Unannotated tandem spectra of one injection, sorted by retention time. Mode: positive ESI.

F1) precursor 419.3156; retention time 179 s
71.0862, 1000 / 149.0234, 884 / 57.0705, 474 / 85.1016, 423

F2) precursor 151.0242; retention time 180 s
151.0248, 1000 / 109.0655, 368 / 73.0475, 289 / 117.9665, 286 /
81.0706, 277 / 67.0548, 243 / 92.9920, 191 / 81.9452, 175 /
80.9115, 171 / 91.0573, 167

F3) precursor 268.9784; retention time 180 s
268.9778, 1000 / 224.2679, 27 / 165.2312, 25 / 53.3864, 24 /
90.1409, 22 / 94.2207, 21

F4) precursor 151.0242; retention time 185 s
151.0241, 1000 / 117.9659, 373 / 95.0856, 235 / 91.0583, 221 /
73.0476, 220 / 81.0702, 199 / 105.0703, 190 / 140.9827, 169 /
69.0788, 152 / 73.0850, 146

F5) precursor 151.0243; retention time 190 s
151.0245, 1000 / 81.0703, 428 / 73.0472, 236 / 95.0861, 235 /
91.0585, 191

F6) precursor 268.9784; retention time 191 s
268.9782, 1000 / 139.0867, 47 / 177.1022, 36 / 212.1185, 27 /
236.2151, 25 / 70.0194, 24 / 90.1025, 23 / 63.0288, 22

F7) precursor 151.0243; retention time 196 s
151.0244, 1000 / 105.0703, 312 / 95.0861, 309 / 117.9665, 306 /
109.0647, 270 / 137.9743, 247 / 116.9667, 241 / 91.0577, 216

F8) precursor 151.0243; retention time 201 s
151.0244, 1000 / 117.9662, 441 / 95.0859, 403 / 105.0699, 234 /
81.9455, 209 / 109.0652, 205 / 123.0804, 201 / 135.0657, 191 /
140.9834, 188 / 81.0705, 186 / 109.1012, 174 / 75.0268, 162

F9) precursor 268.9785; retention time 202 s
268.9779, 1000 / 224.2584, 43 / 61.9163, 26 / 266.1151, 25

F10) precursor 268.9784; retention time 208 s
268.9777, 1000 / 224.2552, 32 / 229.0561, 31 / 147.0846, 26

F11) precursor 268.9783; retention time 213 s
268.9778, 1000 / 224.2606, 34 / 168.0453, 28 / 101.0473, 26

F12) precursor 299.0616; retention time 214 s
299.0612, 1000 / 283.0290, 219 / 285.0281, 87 / 281.0520, 69 /
209.9560, 48

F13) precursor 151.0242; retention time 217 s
151.0244, 1000 / 117.9661, 269 / 81.0703, 228 / 109.0651, 204 /
73.0472, 190 / 100.9724, 165 / 105.0699, 165 / 128.8306, 160 /
93.0542, 160 / 100.0240, 155

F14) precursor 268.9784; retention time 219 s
268.9780, 1000 / 224.2556, 43 / 169.4716, 37 / 101.6426, 36 /
54.7868, 34 / 72.8160, 34 / 63.4208, 31 / 174.7330, 30 /
65.7780, 29 / 50.0545, 28

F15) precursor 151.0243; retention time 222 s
151.0242, 1000 / 109.0649, 300 / 105.0701, 249 / 109.1016, 230 /
95.0857, 196 / 68.9889, 156

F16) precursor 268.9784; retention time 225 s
268.9775, 1000 / 220.8929, 58 / 53.9202, 31 / 91.8500, 28 /
83.7772, 27

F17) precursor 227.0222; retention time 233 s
227.0184, 1000 / 86.0970, 222 / 210.9919, 213 / 90.9772, 140 /
97.0658, 97

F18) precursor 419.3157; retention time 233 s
71.0861, 1000 / 149.0232, 902 / 57.0705, 524 / 85.1018, 507

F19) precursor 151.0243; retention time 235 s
151.0245, 1000 / 105.0704, 356 / 117.9668, 344 / 81.0704, 306 /
95.0859, 276 / 93.0709, 236 / 109.0652, 235

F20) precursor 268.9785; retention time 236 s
268.9781, 1000 / 224.2674, 51 / 219.0492, 38 / 79.8795, 34

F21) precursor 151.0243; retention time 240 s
151.0246, 1000 / 95.0863, 495 / 117.9664, 382 / 109.0654, 330 /
128.0195, 301 / 67.0551, 265 / 81.0707, 233 / 72.9007, 210

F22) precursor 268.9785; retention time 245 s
268.9779, 1000 / 224.2711, 57 / 94.0011, 37 / 207.8966, 35

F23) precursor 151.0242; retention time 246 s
151.0241, 1000 / 95.0860, 319 / 67.0549, 255 / 81.0708, 248 /
128.0188, 240 / 117.9665, 240 / 123.0447, 203 / 95.0499, 182

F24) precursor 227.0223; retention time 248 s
90.9770, 1000 / 86.0972, 709

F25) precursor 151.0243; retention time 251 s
151.0244, 1000 / 105.0705, 331 / 109.0648, 292 / 117.9660, 275 /
81.0702, 273 / 95.0498, 213 / 105.0342, 210

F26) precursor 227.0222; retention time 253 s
227.0182, 1000 / 90.9771, 187 / 186.7947, 164 / 148.8335, 119

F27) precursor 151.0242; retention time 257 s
151.0236, 1000 / 95.0858, 295 / 109.1014, 203 / 109.0652, 201 /
116.9681, 198 / 107.0858, 196 / 105.0700, 175 / 95.0495, 169 /
130.9190, 149

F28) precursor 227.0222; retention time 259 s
90.9768, 1000 / 86.0969, 739 / 210.9912, 718 / 109.8855, 439

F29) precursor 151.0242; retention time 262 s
151.0240, 1000 / 117.9669, 254 / 95.0496, 248 / 123.0807, 183 /
95.0860, 173 / 123.0438, 170 / 133.1597, 149 / 80.8803, 149 /
67.0552, 138 / 109.0653, 135 / 64.0819, 117

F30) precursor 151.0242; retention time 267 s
151.0245, 1000 / 109.0649, 317 / 95.0857, 229 / 105.0703, 200 /
123.0816, 196 / 52.9811, 174 / 109.1005, 164 / 93.8758, 163

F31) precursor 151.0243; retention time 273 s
151.0241, 1000 / 81.0705, 434 / 109.0649, 363 / 117.9659, 302 /
95.0855, 275 / 123.0809, 257 / 91.0578, 251 / 128.0198, 207 /
116.9750, 199 / 140.9828, 189 / 116.9659, 186 / 66.9700, 171

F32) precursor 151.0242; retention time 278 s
151.0247, 1000 / 95.0861, 443 / 128.0200, 338 / 81.0703, 281 /
140.9823, 272 / 117.9667, 271 / 148.8490, 250 / 109.0655, 229 /
81.9460, 219 / 121.8336, 213

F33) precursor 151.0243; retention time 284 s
151.0240, 1000 / 95.0858, 368 / 117.9659, 340 / 81.0703, 269 /
128.0186, 254 / 123.0806, 251 / 67.0545, 235 / 93.0701, 217 /
107.0869, 208 / 109.0651, 205

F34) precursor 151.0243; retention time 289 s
151.0243, 1000 / 109.0651, 379 / 105.0701, 378 / 140.9827, 340 /
109.1017, 268 / 116.9666, 247 / 95.0857, 234

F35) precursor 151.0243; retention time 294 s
151.0244, 1000 / 123.0806, 464 / 109.0652, 454 / 95.0857, 337 /
81.0705, 286 / 78.9736, 216

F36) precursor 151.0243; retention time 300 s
151.0247, 1000 / 105.0703, 477 / 109.0653, 396 / 123.0811, 371 /
95.0859, 367 / 81.0704, 335 / 100.0257, 326 / 117.9665, 299 /
61.0546, 292 / 67.0552, 281 / 95.0496, 272 / 93.0369, 253

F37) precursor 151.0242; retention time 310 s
151.0240, 1000 / 81.0704, 344 / 95.0858, 268 / 109.0654, 252 /
123.0801, 196 / 105.0700, 188 / 93.0705, 166

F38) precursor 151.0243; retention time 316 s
151.0242, 1000 / 123.0807, 325 / 81.0704, 294 / 109.0649, 261 /
105.0704, 253 / 128.0196, 250 / 95.0862, 244 / 93.0703, 232 /
117.9661, 230 / 107.0855, 225 / 73.0476, 217 / 100.0245, 214

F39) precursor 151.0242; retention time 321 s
151.0242, 1000 / 73.0475, 128 / 95.0860, 109 / 75.0265, 104 /
91.0580, 99 / 75.0441, 97 / 123.0807, 96 / 109.0650, 95 /
93.0546, 92 / 128.0197, 91 / 55.0192, 57 / 55.8955, 56 /
89.9967, 51

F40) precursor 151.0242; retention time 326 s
151.0243, 1000 / 95.0861, 365 / 81.0705, 277 / 109.1017, 173 /
128.0201, 142 / 133.9122, 139 / 117.9665, 137 / 109.9943, 128

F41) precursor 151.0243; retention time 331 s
151.0246, 1000 / 109.0654, 300 / 116.9663, 288 / 109.1019, 217 /
95.0859, 176 / 123.0812, 169 / 105.0701, 159 / 67.0547, 128

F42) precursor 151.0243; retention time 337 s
151.0244, 1000 / 109.0649, 302 / 93.0543, 295 / 123.0809, 278 /
105.0703, 267 / 128.0198, 237 / 95.0859, 214 / 73.0474, 193 /
91.0584, 180 / 90.0461, 164 / 70.0257, 155

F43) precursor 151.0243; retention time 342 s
151.0244, 1000 / 117.9663, 436 / 128.0193, 417 / 81.0704, 416 /
123.0810, 404 / 109.0648, 398

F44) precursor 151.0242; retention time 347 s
151.0244, 1000 / 81.0703, 540 / 109.0654, 423 / 123.0804, 409 /
95.0863, 338 / 117.9662, 259 / 129.8833, 246 / 95.0496, 244 /
107.0858, 241 / 59.9309, 229 / 53.0137, 215

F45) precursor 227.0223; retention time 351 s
90.9770, 1000 / 86.0969, 484 / 183.1154, 435 / 97.1016, 306 /
117.0035, 256

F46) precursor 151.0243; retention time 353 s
151.0244, 1000 / 81.0705, 538 / 105.0698, 334 / 95.0860, 316 /
109.0651, 294 / 128.0196, 285 / 109.1017, 245 / 76.0042, 196

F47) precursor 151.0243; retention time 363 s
151.0237, 1000 / 81.0704, 406 / 128.0196, 374 / 95.0861, 295 /
105.0705, 292 / 109.1014, 239 / 133.1019, 221 / 67.9536, 202 /
107.0861, 199

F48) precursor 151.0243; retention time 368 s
151.0240, 1000 / 109.1015, 315 / 95.0861, 312 / 109.0645, 294 /
81.0703, 281 / 95.0493, 234 / 117.9656, 232 / 123.0801, 178

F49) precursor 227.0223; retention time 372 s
227.0208, 1000 / 90.9771, 910 / 86.0968, 416 / 147.1017, 255 /
91.0292, 232

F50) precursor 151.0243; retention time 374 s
151.0246, 1000 / 95.0861, 610 / 105.0703, 418 / 109.0652, 391 /
100.0244, 335 / 128.0198, 286 / 79.0844, 233 / 117.9660, 232

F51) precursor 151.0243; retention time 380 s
151.0239, 1000 / 95.0861, 542 / 81.0705, 497 / 109.0649, 352 /
128.0189, 320 / 123.0810, 258 / 140.9830, 191

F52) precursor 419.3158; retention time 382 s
71.0861, 1000 / 149.0234, 853 / 57.0706, 489 / 85.1016, 413 /
217.9646, 273

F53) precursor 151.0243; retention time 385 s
151.0247, 1000 / 95.0860, 463 / 123.0812, 299 / 137.1558, 255

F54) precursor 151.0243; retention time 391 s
151.0241, 1000 / 95.0864, 447 / 109.0651, 440 / 123.0810, 392 /
105.0705, 324 / 76.9495, 301 / 81.0703, 287 / 117.9661, 276

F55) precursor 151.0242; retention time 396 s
151.0242, 1000 / 109.0651, 571 / 95.0859, 442 / 128.0190, 395 /
109.1018, 386 / 123.0808, 378 / 73.0469, 374 / 117.9662, 338 /
81.0705, 329 / 100.0249, 277 / 68.9827, 271 / 105.0698, 271 /
123.1180, 248

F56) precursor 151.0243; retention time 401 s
151.0231, 1000 / 123.0804, 397 / 81.0701, 331 / 105.0698, 306 /
95.0857, 274 / 109.0649, 252 / 93.0705, 220 / 84.0277, 201 /
109.1020, 177 / 123.1162, 172

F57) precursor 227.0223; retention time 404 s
227.0209, 1000 / 90.9771, 904 / 86.0969, 488 / 203.9373, 446 /
96.1060, 228

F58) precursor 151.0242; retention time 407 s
151.0243, 1000 / 81.0704, 557 / 93.0704, 522 / 105.0701, 468 /
95.0860, 460 / 67.0549, 402 / 128.0192, 350 / 109.1017, 305 /
57.0307, 275

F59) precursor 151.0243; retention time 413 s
151.0243, 1000 / 109.0652, 542 / 128.0194, 406 / 95.0859, 360 /
93.0703, 345 / 123.0802, 284 / 105.0697, 260 / 81.0699, 227 /
107.0862, 216 / 109.1011, 216 / 69.0461, 199 / 58.0462, 196 /
97.0627, 195

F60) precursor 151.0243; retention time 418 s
151.0244, 1000 / 109.0645, 494 / 109.1010, 437 / 128.0191, 387 /
133.1011, 361 / 81.0703, 349 / 95.0860, 332 / 107.0866, 292 /
123.0801, 287 / 123.1172, 279 / 93.0701, 263 / 108.9162, 239

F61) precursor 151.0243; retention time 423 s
151.0244, 1000 / 95.0860, 465 / 105.0704, 448 / 93.0704, 438 /
73.0473, 389 / 81.0705, 372 / 109.0652, 364 / 123.1175, 317 /
109.1013, 314 / 91.0577, 303 / 75.8719, 227 / 142.9885, 222

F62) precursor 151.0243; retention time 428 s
151.0241, 1000 / 107.0856, 574 / 109.1017, 521 / 81.0702, 440 /
95.0497, 426 / 123.0802, 412 / 95.0860, 396 / 133.1015, 362 /
128.0201, 358 / 135.1457, 347 / 100.0250, 274 / 106.8628, 271

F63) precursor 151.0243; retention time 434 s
151.0239, 1000 / 109.0649, 480 / 105.0699, 435 / 95.0858, 412 /
107.0856, 399 / 128.0191, 353 / 109.1015, 341 / 81.0701, 337 /
75.0264, 287 / 73.0475, 254

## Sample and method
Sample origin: Synechococcus elongatus PCC 6301
Instrument: Q Exactive HF
Material: cell pellet
Extract: 80% methanol
Setting: shaking flask culture
Project: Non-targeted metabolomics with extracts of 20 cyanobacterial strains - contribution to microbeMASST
